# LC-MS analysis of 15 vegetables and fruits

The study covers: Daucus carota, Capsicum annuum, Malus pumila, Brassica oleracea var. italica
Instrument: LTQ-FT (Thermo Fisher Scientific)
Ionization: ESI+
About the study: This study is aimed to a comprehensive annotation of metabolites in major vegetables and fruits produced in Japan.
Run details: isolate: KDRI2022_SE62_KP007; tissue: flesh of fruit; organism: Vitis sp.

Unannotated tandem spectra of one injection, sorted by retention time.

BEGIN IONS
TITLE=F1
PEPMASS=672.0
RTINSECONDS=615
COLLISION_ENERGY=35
289.3 452
329.9 530
371.2 343
411.5 581
507.1 356
636.1 999
653.7 838
656.5 150
END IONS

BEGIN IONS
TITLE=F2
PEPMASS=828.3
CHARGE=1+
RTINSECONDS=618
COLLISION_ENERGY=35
288.1 77
306.1 129
324.1 110
342.1 119
432.1 121
468.2 200
486.2 865
630.4 149
648.2 999
666.2 422
END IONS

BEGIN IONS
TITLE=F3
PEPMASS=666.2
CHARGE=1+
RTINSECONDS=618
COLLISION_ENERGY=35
288.1 45
306.1 143
324.2 470
486.3 999
504.2 141
END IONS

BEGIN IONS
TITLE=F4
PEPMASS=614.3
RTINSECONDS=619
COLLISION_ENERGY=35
237.1 244
306.3 636
310.8 598
524.0 286
582.2 335
587.5 461
591.2 306
596.0 540
597.1 373
604.7 999
END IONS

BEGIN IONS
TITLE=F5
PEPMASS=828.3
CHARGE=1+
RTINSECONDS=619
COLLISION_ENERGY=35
288.3 117
324.1 186
342.3 166
450.2 106
486.3 513
487.2 180
648.3 999
649.3 267
666.3 582
667.2 145
END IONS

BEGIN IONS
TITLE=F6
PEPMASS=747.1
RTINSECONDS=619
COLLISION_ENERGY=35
389.1 295
558.2 184
614.2 121
650.8 233
680.0 449
685.6 138
699.9 883
701.7 872
711.0 277
728.8 999
END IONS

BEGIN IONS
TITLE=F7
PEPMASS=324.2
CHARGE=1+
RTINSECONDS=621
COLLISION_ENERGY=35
268.1 999
END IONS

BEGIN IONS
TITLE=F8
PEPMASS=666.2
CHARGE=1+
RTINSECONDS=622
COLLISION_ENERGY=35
288.2 98
306.1 317
324.2 492
468.0 107
486.2 999
504.2 151
END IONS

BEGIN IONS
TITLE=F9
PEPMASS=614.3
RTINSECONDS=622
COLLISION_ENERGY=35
307.5 321
398.5 154
415.3 187
455.0 176
480.9 197
481.9 999
567.9 271
569.3 514
572.4 149
595.8 120
END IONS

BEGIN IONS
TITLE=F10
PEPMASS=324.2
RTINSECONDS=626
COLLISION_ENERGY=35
268.2 999
END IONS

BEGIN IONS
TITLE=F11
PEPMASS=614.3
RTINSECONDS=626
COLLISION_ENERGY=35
468.3 96
481.5 326
482.2 999
488.3 86
494.0 57
564.1 171
568.2 52
584.8 225
595.3 169
596.2 83
END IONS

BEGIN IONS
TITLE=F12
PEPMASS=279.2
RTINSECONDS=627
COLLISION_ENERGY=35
114.9 129
133.0 999
147.0 212
148.9 142
167.0 227
204.8 264
225.2 151
237.1 171
243.1 204
261.1 871
END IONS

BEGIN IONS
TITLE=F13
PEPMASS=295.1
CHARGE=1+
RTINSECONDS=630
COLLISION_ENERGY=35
242.0 99
260.1 999
261.2 70
278.1 889
END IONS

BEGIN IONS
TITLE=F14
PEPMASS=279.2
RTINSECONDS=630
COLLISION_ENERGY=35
115.0 59
130.0 63
133.0 629
147.1 143
148.9 98
166.9 116
180.1 53
204.9 139
243.2 344
261.1 999
END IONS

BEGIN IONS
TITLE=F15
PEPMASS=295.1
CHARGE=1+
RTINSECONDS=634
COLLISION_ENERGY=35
212.1 45
242.1 172
260.1 885
261.1 103
278.1 999
END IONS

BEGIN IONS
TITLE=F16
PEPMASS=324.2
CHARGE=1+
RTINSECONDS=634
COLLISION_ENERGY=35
268.1 999
END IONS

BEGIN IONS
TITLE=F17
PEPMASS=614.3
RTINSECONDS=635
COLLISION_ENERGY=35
235.1 281
362.0 319
385.2 247
408.1 236
482.2 999
530.0 959
547.4 283
568.0 583
572.6 186
596.3 341
END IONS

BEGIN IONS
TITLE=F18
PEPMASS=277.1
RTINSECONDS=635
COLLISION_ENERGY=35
193.0 52
211.1 104
235.1 84
241.1 118
242.1 49
259.1 999
260.1 128
END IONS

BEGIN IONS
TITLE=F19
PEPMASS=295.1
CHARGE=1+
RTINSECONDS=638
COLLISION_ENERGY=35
212.1 43
242.1 171
260.1 763
261.2 81
278.1 999
END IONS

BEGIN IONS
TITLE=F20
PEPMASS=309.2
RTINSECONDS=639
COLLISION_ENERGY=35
225.1 195
273.1 263
291.1 999
END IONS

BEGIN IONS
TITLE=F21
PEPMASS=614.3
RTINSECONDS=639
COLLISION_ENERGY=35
362.0 62
445.8 98
446.8 74
461.0 59
462.1 98
478.3 58
482.0 94
529.7 999
530.9 135
568.0 507
END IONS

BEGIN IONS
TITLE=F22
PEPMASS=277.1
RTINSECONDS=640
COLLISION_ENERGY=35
164.0 42
193.1 305
209.0 172
211.1 111
235.1 88
241.1 132
242.2 58
259.1 999
260.2 105
END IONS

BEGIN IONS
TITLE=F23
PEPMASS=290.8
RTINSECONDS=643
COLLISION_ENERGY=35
206.8 999
END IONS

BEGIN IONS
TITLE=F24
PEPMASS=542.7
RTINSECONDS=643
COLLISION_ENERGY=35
290.7 118
374.7 67
458.5 999
END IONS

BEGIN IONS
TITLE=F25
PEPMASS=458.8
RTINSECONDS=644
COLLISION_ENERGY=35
206.9 155
290.8 999
374.2 69
374.9 239
END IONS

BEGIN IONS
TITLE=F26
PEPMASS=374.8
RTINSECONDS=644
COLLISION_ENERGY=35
223.1 90
290.8 999
END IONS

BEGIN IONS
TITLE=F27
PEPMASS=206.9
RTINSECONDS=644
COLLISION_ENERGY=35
122.8 999
END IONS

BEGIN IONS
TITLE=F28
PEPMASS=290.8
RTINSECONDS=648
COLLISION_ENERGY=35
206.8 999
END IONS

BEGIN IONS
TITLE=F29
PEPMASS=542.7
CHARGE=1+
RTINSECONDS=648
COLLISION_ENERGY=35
290.8 125
374.6 69
458.6 999
END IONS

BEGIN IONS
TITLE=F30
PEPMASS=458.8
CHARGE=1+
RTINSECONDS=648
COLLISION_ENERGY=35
206.9 133
290.7 999
374.6 255
END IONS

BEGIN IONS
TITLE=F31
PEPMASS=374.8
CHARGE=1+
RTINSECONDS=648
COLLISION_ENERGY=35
290.8 999
END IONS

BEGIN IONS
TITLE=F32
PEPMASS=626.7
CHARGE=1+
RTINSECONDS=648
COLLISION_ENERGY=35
458.6 178
542.5 999
END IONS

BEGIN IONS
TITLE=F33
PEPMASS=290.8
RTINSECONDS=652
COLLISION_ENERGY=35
206.8 999
END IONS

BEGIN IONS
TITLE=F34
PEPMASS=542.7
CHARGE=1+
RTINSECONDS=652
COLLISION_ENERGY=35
290.8 117
374.7 63
458.5 999
END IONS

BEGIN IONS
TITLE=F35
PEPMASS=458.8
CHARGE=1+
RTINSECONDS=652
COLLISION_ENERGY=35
206.9 173
290.7 999
374.6 234
END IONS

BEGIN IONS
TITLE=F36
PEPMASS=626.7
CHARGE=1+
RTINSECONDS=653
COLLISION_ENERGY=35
458.6 170
542.5 999
END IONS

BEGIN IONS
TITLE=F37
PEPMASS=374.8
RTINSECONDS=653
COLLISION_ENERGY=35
290.7 999
END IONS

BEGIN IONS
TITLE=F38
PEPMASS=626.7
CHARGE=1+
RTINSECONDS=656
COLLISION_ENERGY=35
458.5 161
542.5 999
END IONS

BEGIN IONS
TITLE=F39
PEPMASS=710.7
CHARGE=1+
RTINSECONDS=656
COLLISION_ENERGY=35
290.7 70
458.6 299
542.4 999
625.8 84
626.4 337
663.7 64
END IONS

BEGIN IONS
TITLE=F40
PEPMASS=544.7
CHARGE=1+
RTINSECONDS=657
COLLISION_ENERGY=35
290.8 78
292.9 80
376.6 70
458.6 196
459.8 182
460.6 999
END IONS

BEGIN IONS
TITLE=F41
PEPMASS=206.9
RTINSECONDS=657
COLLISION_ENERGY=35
122.7 999
END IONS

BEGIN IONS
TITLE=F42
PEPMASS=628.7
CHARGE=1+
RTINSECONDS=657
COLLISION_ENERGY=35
458.5 53
460.6 124
542.5 128
544.5 999
END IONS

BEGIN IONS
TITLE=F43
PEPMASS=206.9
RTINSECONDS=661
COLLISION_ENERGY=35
122.7 999
END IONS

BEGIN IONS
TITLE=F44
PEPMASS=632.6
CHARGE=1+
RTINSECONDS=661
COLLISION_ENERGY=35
380.7 87
464.6 343
548.5 999
END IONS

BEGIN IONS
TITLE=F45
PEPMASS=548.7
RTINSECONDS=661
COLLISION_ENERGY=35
380.7 222
464.6 999
END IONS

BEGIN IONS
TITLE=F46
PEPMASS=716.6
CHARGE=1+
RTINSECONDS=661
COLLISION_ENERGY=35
464.7 56
548.5 160
632.4 999
END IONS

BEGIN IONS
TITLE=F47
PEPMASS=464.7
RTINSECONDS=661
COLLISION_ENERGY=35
380.7 999
END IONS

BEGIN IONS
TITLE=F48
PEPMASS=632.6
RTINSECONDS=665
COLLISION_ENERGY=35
380.8 72
464.6 333
548.5 999
END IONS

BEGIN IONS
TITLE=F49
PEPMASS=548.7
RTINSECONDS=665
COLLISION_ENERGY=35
380.8 247
464.6 999
END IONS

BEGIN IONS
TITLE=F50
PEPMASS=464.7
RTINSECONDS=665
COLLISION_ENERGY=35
380.7 999
END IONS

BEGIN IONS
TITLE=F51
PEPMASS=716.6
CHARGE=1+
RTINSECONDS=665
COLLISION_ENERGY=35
548.6 168
632.5 999
END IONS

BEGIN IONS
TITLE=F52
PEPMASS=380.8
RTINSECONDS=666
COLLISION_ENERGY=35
296.7 999
END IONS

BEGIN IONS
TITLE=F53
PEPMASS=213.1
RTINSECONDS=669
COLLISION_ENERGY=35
195.1 204
196.0 999
END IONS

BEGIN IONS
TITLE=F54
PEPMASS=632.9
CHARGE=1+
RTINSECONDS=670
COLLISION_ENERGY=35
458.1 46
463.1 202
464.2 89
465.1 391
546.9 300
548.2 603
548.9 999
END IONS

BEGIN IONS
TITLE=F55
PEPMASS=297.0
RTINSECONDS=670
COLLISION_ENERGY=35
212.8 999
251.1 51
END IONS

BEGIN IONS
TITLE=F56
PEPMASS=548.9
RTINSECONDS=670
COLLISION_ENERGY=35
296.5 48
375.0 47
463.0 426
464.1 955
465.1 999
END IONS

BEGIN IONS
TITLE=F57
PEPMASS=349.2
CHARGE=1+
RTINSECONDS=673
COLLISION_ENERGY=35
175.0 999
END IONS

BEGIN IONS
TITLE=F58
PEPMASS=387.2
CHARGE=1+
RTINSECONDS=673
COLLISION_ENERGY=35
195.9 115
213.0 999
END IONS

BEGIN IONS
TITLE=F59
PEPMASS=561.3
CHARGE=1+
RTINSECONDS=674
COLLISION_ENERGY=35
213.1 129
387.0 999
END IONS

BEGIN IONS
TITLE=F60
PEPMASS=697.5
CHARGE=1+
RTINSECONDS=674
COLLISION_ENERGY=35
349.0 128
522.9 999
END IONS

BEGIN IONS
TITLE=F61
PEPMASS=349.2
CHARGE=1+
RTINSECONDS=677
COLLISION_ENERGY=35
175.0 999
END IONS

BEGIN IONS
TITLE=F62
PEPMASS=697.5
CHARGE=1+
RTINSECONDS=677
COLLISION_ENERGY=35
349.3 229
523.0 999
594.6 44
629.1 93
END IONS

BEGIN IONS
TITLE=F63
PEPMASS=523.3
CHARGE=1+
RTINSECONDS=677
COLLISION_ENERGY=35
175.1 310
349.1 999
END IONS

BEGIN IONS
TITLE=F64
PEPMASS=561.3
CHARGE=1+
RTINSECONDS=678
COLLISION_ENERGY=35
213.0 131
387.0 999
END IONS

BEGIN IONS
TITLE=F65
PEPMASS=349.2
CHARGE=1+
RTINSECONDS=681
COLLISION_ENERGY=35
175.0 999
END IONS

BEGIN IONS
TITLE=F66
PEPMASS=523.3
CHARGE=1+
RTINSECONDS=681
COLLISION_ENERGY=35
175.1 263
349.0 999
505.2 43
END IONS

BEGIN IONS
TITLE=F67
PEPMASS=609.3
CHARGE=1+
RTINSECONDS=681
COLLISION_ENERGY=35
175.1 288
337.2 999
349.1 726
472.9 46
511.1 65
591.1 301
END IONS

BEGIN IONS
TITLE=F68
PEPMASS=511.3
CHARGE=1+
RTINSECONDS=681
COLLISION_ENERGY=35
213.0 41
337.1 999
375.3 41
END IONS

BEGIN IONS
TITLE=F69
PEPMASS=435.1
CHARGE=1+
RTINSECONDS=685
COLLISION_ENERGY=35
175.0 999
299.1 115
337.1 411
353.1 54
389.2 255
394.4 47
417.1 102
END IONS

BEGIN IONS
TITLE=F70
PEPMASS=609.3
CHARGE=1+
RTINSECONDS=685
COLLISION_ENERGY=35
175.1 331
337.2 515
349.0 999
473.2 47
511.0 83
591.1 340
593.2 42
END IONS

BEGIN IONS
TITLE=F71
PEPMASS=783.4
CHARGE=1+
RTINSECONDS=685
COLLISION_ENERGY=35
337.2 125
349.1 212
523.0 223
591.1 114
609.0 999
765.0 578
END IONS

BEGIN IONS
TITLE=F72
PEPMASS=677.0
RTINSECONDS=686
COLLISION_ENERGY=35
405.5 401
416.7 999
496.1 444
502.3 995
503.2 876
557.2 258
586.4 255
612.6 452
616.7 398
659.6 306
END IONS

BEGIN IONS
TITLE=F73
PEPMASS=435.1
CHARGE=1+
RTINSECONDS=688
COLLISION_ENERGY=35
175.0 987
299.1 115
337.0 999
375.0 53
389.1 445
416.9 87
END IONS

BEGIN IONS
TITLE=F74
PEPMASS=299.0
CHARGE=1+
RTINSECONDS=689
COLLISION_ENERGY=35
135.9 500
136.9 264
200.9 440
239.2 71
263.0 45
280.9 999
END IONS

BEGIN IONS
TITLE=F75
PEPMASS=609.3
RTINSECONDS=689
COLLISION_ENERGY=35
175.0 429
180.8 93
212.7 130
337.2 563
339.1 95
349.2 999
511.0 367
549.1 168
591.3 440
593.3 282
END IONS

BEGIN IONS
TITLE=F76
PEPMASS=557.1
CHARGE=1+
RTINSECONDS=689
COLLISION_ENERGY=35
395.1 999
538.6 55
END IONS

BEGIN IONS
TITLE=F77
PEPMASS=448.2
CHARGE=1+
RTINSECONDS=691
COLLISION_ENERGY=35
144.7 317
162.9 695
175.1 135
180.9 441
217.0 101
268.0 358
306.9 230
342.8 999
364.3 85
430.3 407
END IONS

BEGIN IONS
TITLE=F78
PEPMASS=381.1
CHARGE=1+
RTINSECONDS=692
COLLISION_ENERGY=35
158.1 120
201.1 999
219.3 124
241.0 125
263.3 188
273.9 180
292.0 149
301.4 250
308.4 87
363.3 280
END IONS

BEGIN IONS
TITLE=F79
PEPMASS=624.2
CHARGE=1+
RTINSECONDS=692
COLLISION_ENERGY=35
181.0 396
338.2 204
338.9 999
356.2 61
357.0 196
END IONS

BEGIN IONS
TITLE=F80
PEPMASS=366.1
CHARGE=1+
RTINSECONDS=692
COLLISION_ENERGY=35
105.8 122
224.9 64
242.9 599
261.0 999
END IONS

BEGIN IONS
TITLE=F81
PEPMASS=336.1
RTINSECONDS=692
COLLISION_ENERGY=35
125.9 95
132.9 789
186.0 82
204.0 999
242.9 71
260.8 188
318.1 616
END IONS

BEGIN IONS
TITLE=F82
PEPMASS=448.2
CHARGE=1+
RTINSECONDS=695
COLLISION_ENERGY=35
144.7 48
163.0 361
174.9 45
180.9 225
268.2 226
306.4 61
325.0 122
343.0 999
430.4 58
END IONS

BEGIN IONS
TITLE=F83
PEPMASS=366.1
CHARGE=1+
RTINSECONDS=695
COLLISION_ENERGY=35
106.0 99
225.0 41
242.8 495
260.9 999
END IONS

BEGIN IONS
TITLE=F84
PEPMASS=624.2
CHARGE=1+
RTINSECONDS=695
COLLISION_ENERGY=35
180.9 337
337.6 48
338.8 999
356.8 138
END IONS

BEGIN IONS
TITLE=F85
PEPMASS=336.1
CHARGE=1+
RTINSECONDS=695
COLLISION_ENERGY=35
126.0 108
132.9 835
186.0 95
204.0 999
261.0 87
318.1 611
END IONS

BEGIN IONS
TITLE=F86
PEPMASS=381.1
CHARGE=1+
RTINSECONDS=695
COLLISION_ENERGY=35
157.2 64
157.9 161
201.0 999
219.0 79
230.4 80
283.0 105
296.7 125
320.7 157
335.7 212
363.2 566
END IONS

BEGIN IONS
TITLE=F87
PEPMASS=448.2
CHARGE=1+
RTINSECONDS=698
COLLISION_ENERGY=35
144.9 53
162.8 348
181.0 220
217.2 43
268.0 139
307.0 126
313.8 57
324.9 131
342.9 999
430.1 118
END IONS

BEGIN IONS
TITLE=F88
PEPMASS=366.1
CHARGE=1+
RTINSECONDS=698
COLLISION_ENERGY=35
106.0 84
242.9 568
260.9 999
END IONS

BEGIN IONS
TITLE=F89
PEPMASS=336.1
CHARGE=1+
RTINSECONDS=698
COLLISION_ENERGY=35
126.0 108
132.9 779
186.0 85
204.0 999
261.0 96
318.1 632
END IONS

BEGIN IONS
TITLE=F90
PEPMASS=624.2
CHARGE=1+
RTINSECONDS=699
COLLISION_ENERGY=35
180.9 390
268.1 56
338.8 999
356.9 166
364.1 82
END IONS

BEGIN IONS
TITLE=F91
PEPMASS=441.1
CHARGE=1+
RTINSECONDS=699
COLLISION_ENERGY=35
163.0 319
167.0 119
181.0 108
260.8 143
279.0 919
301.2 95
336.1 150
342.9 999
367.8 95
424.3 106
END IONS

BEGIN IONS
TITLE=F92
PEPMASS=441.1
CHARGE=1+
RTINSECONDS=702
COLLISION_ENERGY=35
181.1 106
279.0 999
342.9 738
343.6 54
367.6 56
370.1 47
379.2 68
END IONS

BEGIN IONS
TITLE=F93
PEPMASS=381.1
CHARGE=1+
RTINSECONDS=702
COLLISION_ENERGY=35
158.1 101
201.1 999
219.0 118
243.2 96
276.3 119
290.4 210
308.4 109
328.1 101
353.1 118
363.2 442
END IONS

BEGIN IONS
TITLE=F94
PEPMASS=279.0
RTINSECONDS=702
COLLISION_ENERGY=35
98.8 165
108.9 50
162.9 146
180.9 999
END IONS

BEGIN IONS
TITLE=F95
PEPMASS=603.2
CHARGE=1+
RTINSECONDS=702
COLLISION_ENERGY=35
225.1 96
242.9 482
261.0 999
377.2 51
404.9 96
422.9 172
474.1 49
505.0 67
584.4 162
585.0 205
END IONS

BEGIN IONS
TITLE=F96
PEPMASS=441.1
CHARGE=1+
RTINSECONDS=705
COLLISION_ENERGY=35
180.9 72
260.9 145
279.0 999
306.1 53
324.9 134
343.1 642
361.8 96
423.6 92
END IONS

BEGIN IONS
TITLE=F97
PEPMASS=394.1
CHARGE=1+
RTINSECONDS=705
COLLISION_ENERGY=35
133.9 463
224.9 59
242.9 718
260.8 999
376.0 71
END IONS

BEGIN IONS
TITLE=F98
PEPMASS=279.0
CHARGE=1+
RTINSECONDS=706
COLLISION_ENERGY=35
98.8 202
108.9 58
163.0 135
180.9 999
END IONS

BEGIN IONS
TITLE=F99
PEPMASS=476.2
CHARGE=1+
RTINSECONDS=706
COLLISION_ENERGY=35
133.9 999
163.0 384
180.9 440
216.1 318
296.2 407
307.1 249
324.8 427
338.2 155
343.0 567
458.3 639
END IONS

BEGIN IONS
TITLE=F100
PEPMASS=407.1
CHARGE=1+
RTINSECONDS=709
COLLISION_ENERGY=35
129.9 192
147.0 999
END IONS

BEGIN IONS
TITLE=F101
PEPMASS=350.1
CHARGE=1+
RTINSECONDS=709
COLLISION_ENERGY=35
242.9 553
260.9 999
END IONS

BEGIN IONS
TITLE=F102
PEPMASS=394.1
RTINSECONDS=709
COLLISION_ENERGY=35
133.9 422
225.0 49
242.9 619
260.9 999
375.8 59
END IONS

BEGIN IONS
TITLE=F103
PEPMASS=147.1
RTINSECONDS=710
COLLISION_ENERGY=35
129.9 999
END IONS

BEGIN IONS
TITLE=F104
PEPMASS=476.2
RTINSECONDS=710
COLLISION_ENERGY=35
134.0 999
162.5 138
240.2 133
311.1 309
342.2 144
378.2 155
414.6 212
422.2 143
458.3 982
459.3 132
END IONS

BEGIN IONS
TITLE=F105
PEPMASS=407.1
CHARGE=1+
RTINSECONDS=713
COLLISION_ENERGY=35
130.0 272
147.0 999
310.0 82
318.7 43
389.8 74
END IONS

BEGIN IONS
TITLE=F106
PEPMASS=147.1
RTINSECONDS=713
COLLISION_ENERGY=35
129.9 999
END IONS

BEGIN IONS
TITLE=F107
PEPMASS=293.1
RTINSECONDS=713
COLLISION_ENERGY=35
129.9 81
147.0 999
275.0 129
END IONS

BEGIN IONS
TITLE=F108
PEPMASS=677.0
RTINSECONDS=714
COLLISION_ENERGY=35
358.2 999
417.2 657
480.8 397
497.3 347
527.0 339
578.2 690
579.2 452
615.3 344
640.9 635
658.6 417
END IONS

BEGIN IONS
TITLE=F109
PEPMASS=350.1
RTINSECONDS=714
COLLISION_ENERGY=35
242.8 611
260.9 999
332.0 47
END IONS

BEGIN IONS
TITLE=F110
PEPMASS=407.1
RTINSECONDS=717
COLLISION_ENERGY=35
129.8 303
147.0 999
267.1 137
308.9 500
310.0 107
317.1 378
361.0 147
362.2 168
389.0 182
389.9 229
END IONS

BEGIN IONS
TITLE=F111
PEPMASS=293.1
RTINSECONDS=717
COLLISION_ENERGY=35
147.0 999
203.0 78
250.9 48
275.0 151
END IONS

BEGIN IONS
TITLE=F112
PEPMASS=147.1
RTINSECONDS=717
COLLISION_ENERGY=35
129.9 999
END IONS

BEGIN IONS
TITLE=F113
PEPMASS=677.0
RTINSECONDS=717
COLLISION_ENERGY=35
358.2 401
417.0 330
514.4 427
531.0 984
571.3 268
577.9 444
578.6 999
579.4 430
640.6 269
658.7 455
END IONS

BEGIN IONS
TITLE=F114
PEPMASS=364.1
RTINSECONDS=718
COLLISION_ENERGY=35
103.9 999
117.0 120
196.0 112
217.2 85
223.3 129
231.9 238
284.1 413
302.1 602
346.2 406
355.9 111
END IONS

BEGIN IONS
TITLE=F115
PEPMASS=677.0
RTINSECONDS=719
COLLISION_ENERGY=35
369.2 124
381.3 146
407.2 999
416.9 116
497.2 120
514.3 220
541.4 274
548.5 192
578.8 715
622.5 346
END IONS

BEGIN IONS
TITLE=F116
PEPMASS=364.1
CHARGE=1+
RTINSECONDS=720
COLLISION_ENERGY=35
104.0 999
207.1 129
219.0 194
223.9 94
232.2 466
274.0 112
305.3 91
320.1 91
336.1 100
346.2 234
END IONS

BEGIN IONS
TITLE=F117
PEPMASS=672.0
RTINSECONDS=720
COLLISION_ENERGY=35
492.1 138
507.9 73
509.0 431
510.0 45
524.9 50
541.1 106
568.8 55
574.0 999
654.0 82
END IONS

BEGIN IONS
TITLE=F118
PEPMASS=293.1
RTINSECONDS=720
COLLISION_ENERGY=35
130.0 89
147.0 999
203.1 333
209.1 49
233.2 133
246.8 61
250.9 120
251.8 209
275.1 506
END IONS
